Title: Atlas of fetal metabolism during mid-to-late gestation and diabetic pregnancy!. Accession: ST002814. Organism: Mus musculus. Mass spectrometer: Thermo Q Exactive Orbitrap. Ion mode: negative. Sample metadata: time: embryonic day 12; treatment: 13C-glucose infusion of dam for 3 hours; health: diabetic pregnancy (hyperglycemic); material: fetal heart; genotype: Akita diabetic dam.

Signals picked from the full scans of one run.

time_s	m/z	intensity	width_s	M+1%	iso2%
384	135.0697	6.3e4	22	-	-
384	410.1774	6.0e4	13	-	-
384	224.0557	5.8e4	22	-	-
384	349.1609	5.6e4	19	-	-
384	159.0400	4.3e4	23	-	-
384	401.1227	4.2e4	13	-	-
384	304.1011	4.1e4	32	-	-
384	224.9986	4.0e4	29	-	-
384	338.0034	3.5e4	16	-	-
384	166.0334	2.5e4	16	-	-
384	185.0270	2.2e4	35	-	-
384	417.1877	2.1e4	16	-	-
384	243.0270	2.1e4	13	-	-
384	175.0235	2.1e4	29	-	-
384	130.0134	2.0e4	19	-	-
384	160.9483	2.0e4	45	-	-
384	334.1976	1.8e4	13	-	-
384	232.0932	1.7e4	26	-	-
384	200.9797	1.6e4	16	-	-
387	111.0186	2.0e5	22	-	-
387	245.1137	1.0e5	22	-	-
387	236.0769	1.0e5	22	-	-
387	283.0294	7.7e4	32	-	-
387	367.1043	7.4e4	13	-	-
387	361.0065	5.4e4	22	-	-
387	347.0578	4.2e4	19	-	-
387	242.0510	4.1e4	19	-	-
387	195.0740	3.8e4	19	-	-
387	193.0345	3.6e4	39	-	-
387	185.0753	3.5e4	16	-	-
387	383.1132	3.3e4	16	-	-
387	88.0026	2.9e4	26	-	-
387	319.1062	2.7e4	16	-	-
387	211.0386	2.6e4	22	-	-
387	160.0239	2.6e4	112	-	-
387	227.1030	2.5e4	81	-	-
387	299.0727	2.1e4	16	-	-
387	118.0398	2.1e4	22	-	-
387	282.0333	2.0e4	23	-	-
387	180.5467	1.6e4	13	-	-
390	133.0130	2.4e5	36	-	-
390	190.0136	1.4e5	29	-	-
390	343.0875	1.2e5	19	-	-
390	400.1089	6.3e4	16	-	-
390	318.1027	3.8e4	19	-	-
390	253.0924	2.7e4	19	-	-
390	207.0501	1.9e4	48	-	-
393	323.0784	2.5e5	22	20	-
393	372.1140	2.0e5	19	-	-
393	321.1128	7.8e4	19	-	-
393	322.0821	6.5e4	19	-	-
393	184.9670	6.3e4	22	-	-
393	135.0064	5.2e4	26	-	-
393	329.0987	4.1e4	22	-	-
393	135.0395	4.1e4	29	-	-
393	153.0156	3.4e4	19	-	-
393	296.1347	3.0e4	22	-	-
393	156.9420	2.9e4	25	-	-
393	74.9924	2.1e4	22	-	-
393	362.9865	1.7e4	16	-	-
393	210.0797	1.7e4	29	-	-
393	181.0613	1.3e4	38	-	-
396	308.9947	2.4e5	20	-	-
396	279.0525	2.3e5	16	-	-
396	137.0328	1.4e5	42	-	-
396	211.0005	1.4e5	23	-	-
396	239.0031	1.4e5	42	-	-
396	334.9910	1.2e5	26	-	-
396	182.9550	9.4e4	89	-	-
396	271.0668	9.3e4	19	-	-
396	316.9802	9.2e4	20	-	-
396	182.9564	8.8e4	58	-	-
396	157.0106	8.6e4	13	-	-
396	267.0248	8.2e4	13	-	-
396	293.0487	7.5e4	13	-	-
396	346.1173	6.4e4	16	-	-
396	336.9890	5.8e4	16	-	-
396	207.0290	4.2e4	29	-	-
396	307.0475	3.7e4	13	-	-
396	333.9946	3.4e4	23	-	-
396	238.0067	3.4e4	42	-	-
396	123.9008	2.7e4	182	-	-
396	184.9534	2.5e4	36	-	-
396	418.1564	2.2e4	16	-	-
396	133.0170	2.2e4	64	-	-
396	328.9245	1.7e4	16	-	-
396	292.0674	1.7e4	13	-	-
396	152.9947	1.6e4	16	-	-
400	317.1083	2.1e5	20	19	-
400	135.0233	1.3e5	42	-	-
400	178.0711	9.2e4	26	-	-
400	142.9160	7.6e4	20	-	-
400	316.0031	6.0e4	16	-	-
400	318.0011	6.0e4	13	-	-
400	278.0549	5.8e4	42	-	-
400	456.1304	4.4e4	13	-	-
400	323.1285	4.3e4	20	-	-
400	299.0616	3.6e4	16	-	-
400	263.0630	3.5e4	13	-	-
400	184.9520	3.3e4	141	-	-
400	135.0180	3.3e4	26	-	-
400	166.0607	3.1e4	39	-	-
400	328.1038	2.6e4	20	-	-
400	315.9840	2.3e4	26	-	-
400	167.0198	2.2e4	19	-	-
403	187.0909	2.6e5	26	-	-
403	272.0541	2.0e5	20	-	-
403	254.8817	1.8e5	20	-	-
403	192.9875	1.3e5	17	-	-
403	324.0978	9.4e4	20	-	-
403	331.1145	8.5e4	20	-	-
403	140.9181	7.6e4	16	-	-
403	184.0809	6.5e4	29	-	-
403	196.0735	6.3e4	13	-	-
403	224.0121	6.0e4	13	-	-
403	403.5547	5.7e4	16	-	-
403	808.1173	4.8e4	20	-	-
403	194.9846	4.8e4	13	-	-
403	210.0036	4.0e4	16	-	-
403	110.9745	3.3e4	23	-	-
403	254.6974	3.2e4	16	-	-
403	352.0928	2.9e4	17	-	-
403	186.0875	2.7e4	17	-	-
403	226.0384	2.6e4	13	-	-
406	80.9155	2.8e5	29	-	-
406	345.1033	2.5e5	23	16	-
406	205.0369	2.2e5	20	14	-
406	411.0820	2.1e5	23	16	-
406	127.0249	1.9e5	20	-	-
406	252.8837	1.6e5	20	-	-
406	406.1282	1.1e5	26	-	-
406	269.0156	1.0e5	20	-	-
406	267.0178	1.0e5	17	-	-
406	353.0890	1.0e5	23	-	-
406	214.9552	7.3e4	17	-	-
406	216.9533	7.1e4	17	-	-
406	274.0512	7.1e4	23	-	-
406	373.0982	6.9e4	23	-	-
406	304.9988	5.7e4	20	-	-
406	371.1359	5.2e4	23	-	-
406	290.0061	3.2e4	13	-	-
406	320.0766	2.7e4	13	-	-
406	377.1562	2.1e4	17	-	-
410	78.9175	2.8e5	29	-	-
410	220.0575	2.5e5	17	19	35
410	201.0760	2.4e5	20	-	-
410	285.0452	2.3e5	17	-	-
410	282.1191	2.1e5	29	22	-
410	304.0155	1.9e5	20	-	-
410	330.9184	1.6e5	17	31	49
410	286.9117	1.3e5	23	-	-
410	305.0445	1.3e5	26	-	-
410	312.9080	1.3e5	17	-	-
410	196.0640	1.3e5	23	-	-
410	209.9334	1.1e5	26	-	-
410	303.0015	1.1e5	20	-	-
410	96.9576	1.0e5	13	-	-
410	150.8854	9.9e4	23	-	-
410	130.9560	9.4e4	17	-	-
410	222.0646	8.6e4	20	-	-
410	170.8322	8.6e4	29	-	-
410	96.9717	7.5e4	19	-	-
410	362.0453	6.9e4	20	-	-
410	364.0429	6.8e4	23	-	-
410	138.8742	6.7e4	13	-	-
410	292.0033	6.4e4	20	-	-
410	96.9208	6.0e4	23	-	-
410	136.8763	5.9e4	17	-	-
410	288.1392	5.9e4	26	-	-
410	168.8352	5.8e4	26	-	-
410	363.9710	5.5e4	13	-	-
410	284.0487	5.5e4	23	-	-
410	291.0654	5.2e4	13	-	-
410	314.9050	5.0e4	13	-	-
410	160.8409	4.9e4	17	-	-
410	172.8291	4.8e4	26	-	-
410	363.0222	4.7e4	23	-	-
410	96.9937	4.4e4	16	-	-
410	211.9307	4.3e4	20	-	-
410	162.8380	4.3e4	13	-	-
410	154.8796	3.9e4	13	-	-
410	229.0712	3.2e4	23	-	-
410	212.0557	3.1e4	26	-	-
410	266.0057	2.9e4	13	-	-
410	74.9606	2.8e4	23	-	-
410	406.9019	2.5e4	29	-	-
410	231.0867	2.5e4	78	-	-
410	100.9697	2.3e4	13	-	-
413	324.1157	2.3e5	20	-	-
413	306.0124	1.2e5	20	-	-
413	313.0402	1.1e5	20	-	-
413	152.8824	1.1e5	20	-	-
413	572.0790	1.0e5	23	-	-
413	326.1127	7.9e4	20	-	-
413	399.1311	7.5e4	20	-	-
413	218.9401	6.0e4	26	-	-
413	252.0663	5.9e4	19	-	-
413	321.1055	5.5e4	26	-	-
413	139.0137	5.2e4	36	-	-
413	330.0600	5.0e4	26	-	-
413	108.9007	4.9e4	23	-	-
413	132.8666	4.8e4	39	-	-
413	650.1382	4.4e4	17	-	-
413	294.0010	4.3e4	17	-	-
413	361.9741	4.2e4	16	-	-
413	220.9369	4.0e4	13	-	-
413	349.0163	3.8e4	17	-	-
413	98.9548	3.7e4	17	-	-
413	214.0483	3.6e4	13	-	-
413	247.0820	3.2e4	29	-	-
413	252.0557	2.9e4	29	-	-
413	308.0093	2.5e4	13	-	-
413	212.9276	2.4e4	16	-	-
413	362.9571	2.3e4	13	-	-
413	358.1256	2.3e4	26	-	-
416	286.1236	2.0e5	23	-	-
416	250.0500	1.8e5	23	-	-
416	326.0644	1.5e5	19	-	-
416	250.0929	1.5e5	19	-	-
416	193.0125	1.3e5	19	-	-
416	290.0880	1.3e5	19	-	-
416	257.0542	1.2e5	19	-	-
416	321.0011	1.1e5	23	-	-
416	249.0467	8.7e4	19	-	-
416	256.1130	5.4e4	19	-	-
416	401.0937	5.3e4	20	-	-
416	253.1029	5.2e4	16	-	-
416	160.0603	4.7e4	19	-	-
416	110.8977	4.7e4	23	-	-
416	195.0096	4.3e4	16	-	-
416	245.0017	4.2e4	20	-	-
416	233.0661	4.0e4	29	-	-
416	391.0172	3.9e4	20	-	-
416	259.0513	3.2e4	16	-	-
416	252.0994	3.0e4	13	-	-
416	216.0869	2.9e4	36	-	-
420	139.9833	2.5e5	29	-	-
420	133.0509	2.2e5	184	-	-
420	319.0038	1.3e5	26	-	-
420	176.0085	1.3e5	19	-	-
420	216.0301	1.2e5	26	-	-
420	189.0872	9.0e4	26	-	-
420	96.9586	7.8e4	19	-	-
420	321.0488	6.5e4	22	-	-
420	192.0503	6.1e4	19	-	-
420	209.0293	5.4e4	47	-	-
420	227.9507	5.3e4	13	-	-
420	328.1246	5.1e4	13	-	-
420	286.0699	4.8e4	16	-	-
420	172.0395	3.7e4	16	-	-
420	118.0358	3.6e4	16	-	-
420	178.0057	3.6e4	16	-	-
420	289.0496	3.0e4	13	-	-
420	221.0095	2.5e4	23	-	-
420	141.9792	2.2e4	13	-	-
420	199.0601	2.1e4	39	-	-
423	181.0280	2.2e5	32	-	-
423	265.0021	1.8e5	19	-	-
423	267.0002	1.7e5	19	-	-
423	405.1245	1.2e5	16	-	-
423	197.8071	1.2e5	29	-	-
423	184.0605	1.1e5	57	-	-
423	385.1165	8.9e4	12	-	-
423	195.8100	8.3e4	29	-	-
423	369.1203	7.8e4	19	-	-
423	199.8043	5.7e4	29	-	-
423	262.9868	5.3e4	16	-	-
423	176.0556	5.2e4	25	-	-
423	263.9901	5.2e4	13	-	-
423	261.9919	5.0e4	16	-	-
423	375.1405	4.3e4	19	-	-
423	371.0827	4.2e4	56	-	-
423	311.1084	3.8e4	22	-	-
423	72.0078	3.6e4	16	-	-
423	278.0635	3.3e4	16	-	-
423	295.0052	3.1e4	26	-	-
426	239.0768	1.7e5	29	-	-
426	215.0669	1.5e5	25	-	-
426	214.9961	1.4e5	28	-	-
426	195.0406	1.4e5	47	-	-
426	189.0758	1.2e5	41	-	-
426	413.1099	1.0e5	12	-	-
426	435.1349	7.9e4	16	-	-
426	377.0015	6.0e4	19	-	-
426	216.0502	5.7e4	25	-	-
426	217.0638	4.9e4	28	-	-
426	395.0120	4.5e4	12	-	-
426	503.1590	4.2e4	12	-	-
426	116.9712	4.1e4	12	-	-
426	118.0637	3.8e4	13	-	-
426	396.1187	3.7e4	12	-	-
426	392.1131	3.0e4	12	-	-
426	158.1257	2.6e4	16	-	-
429	201.0703	2.6e5	40	-	-
429	375.1140	2.0e5	22	27	18
429	103.9976	1.7e5	178	-	-
429	397.1149	1.4e5	25	-	-
429	198.0602	1.2e5	37	-	-
429	403.0533	1.1e5	16	-	-
429	399.0944	1.1e5	16	-	-
429	331.0713	9.8e4	19	-	-
429	381.1340	8.5e4	19	-	-
429	179.0341	8.5e4	25	-	-
429	134.8934	8.3e4	16	-	-
429	293.0100	8.2e4	22	-	-
429	256.0493	6.5e4	28	-	-
429	215.0461	6.3e4	19	-	-
429	549.1742	6.2e4	16	-	-
429	221.0884	5.8e4	19	-	-
429	403.1350	5.3e4	19	-	-
429	217.0184	4.5e4	16	-	-
429	306.0997	4.5e4	16	-	-
429	225.0535	3.6e4	19	-	-
432	222.0459	2.5e5	28	-	-
432	382.1030	2.3e5	22	-	-
432	304.1341	2.2e5	19	-	-
432	436.1580	2.1e5	12	-	-
432	195.0222	1.6e5	22	-	-
432	347.0745	1.1e5	22	-	-
432	299.1009	1.0e5	16	-	-
432	226.0479	9.8e4	22	-	-
432	386.1093	9.4e4	22	-	-
432	177.0395	8.0e4	42	-	-
432	328.1162	7.4e4	12	-	-
432	229.0824	7.1e4	25	-	-
432	216.9953	6.3e4	19	-	-
432	442.1786	6.3e4	12	-	-
432	388.1242	5.9e4	19	-	-
432	152.9946	4.3e4	16	-	-
432	433.1458	4.3e4	16	-	-
432	99.0438	3.0e4	31	-	-
432	214.0713	3.0e4	45	-	-
435	359.1191	2.4e5	19	38	-
435	247.0586	2.2e5	16	-	-
435	365.1389	2.1e5	15	-	-
435	123.0473	2.0e5	34	-	-
435	277.0587	2.0e5	12	-	-
435	182.0198	1.7e5	22	-	-
435	79.9554	1.6e5	12	-	-
435	316.1452	1.6e5	19	-	-
435	310.1143	1.3e5	12	-	-
435	427.1253	1.3e5	22	28	-
435	195.0191	1.2e5	22	-	-
435	215.0238	1.1e5	19	-	-
435	195.0812	1.1e5	50	-	-
435	313.1348	8.5e4	28	-	-
435	283.1134	8.4e4	29	-	-
435	341.1495	8.4e4	12	-	-
435	361.1256	7.5e4	19	-	-
435	237.0609	7.0e4	25	-	-
435	334.1251	7.0e4	19	-	-
435	206.0089	6.2e4	41	-	-
435	205.0707	6.1e4	28	-	-
435	362.1290	6.0e4	12	-	-
435	327.0864	5.7e4	19	-	-
435	302.1007	5.7e4	12	-	-
435	88.0296	5.2e4	19	-	-
435	217.0710	5.0e4	60	-	-
435	233.0299	4.4e4	16	-	-
435	152.0429	3.8e4	12	-	-
435	390.1434	3.6e4	16	-	-
435	72.9917	2.7e4	54	-	-
438	159.0651	2.5e5	25	-	-
438	335.0946	2.5e5	47	-	-
438	372.1293	2.1e5	25	-	-
438	379.1451	1.8e5	22	-	-
438	167.0646	1.8e5	31	-	-
438	506.1240	1.6e5	12	-	-
438	182.0652	1.6e5	31	-	-
438	334.0809	1.5e5	19	-	-
438	436.1121	1.4e5	25	-	-
438	211.0817	1.4e5	22	-	-
438	376.1348	1.2e5	22	-	-
438	161.0080	1.2e5	57	-	-
438	115.0299	1.1e5	34	-	-
438	138.0296	1.0e5	25	-	-
438	149.0539	9.9e4	31	-	-
438	282.0648	8.3e4	19	-	-
438	553.1881	8.2e4	19	42	-
438	220.0026	7.0e4	22	-	-
438	184.0718	6.6e4	28	-	-
438	382.0476	6.2e4	16	-	-
438	268.1035	6.0e4	12	-	-
438	417.1874	5.2e4	41	-	-
438	263.0769	5.2e4	22	-	-
438	547.1681	5.0e4	22	-	-
438	318.0760	4.9e4	28	-	-
438	164.0546	4.8e4	31	-	-
438	73.0192	4.0e4	22	-	-
438	183.0686	3.9e4	19	-	-
438	337.0909	3.7e4	28	-	-
438	132.0370	3.7e4	15	-	-
438	215.0739	3.3e4	12	-	-
438	105.0544	2.8e4	277	-	-
441	105.0365	2.4e5	34	-	-
441	123.9857	2.2e5	22	-	-
441	74.0225	2.1e5	34	-	-
441	336.0967	2.1e5	18	-	-
441	231.0981	1.7e5	28	-	-
441	330.0761	1.5e5	38	-	-
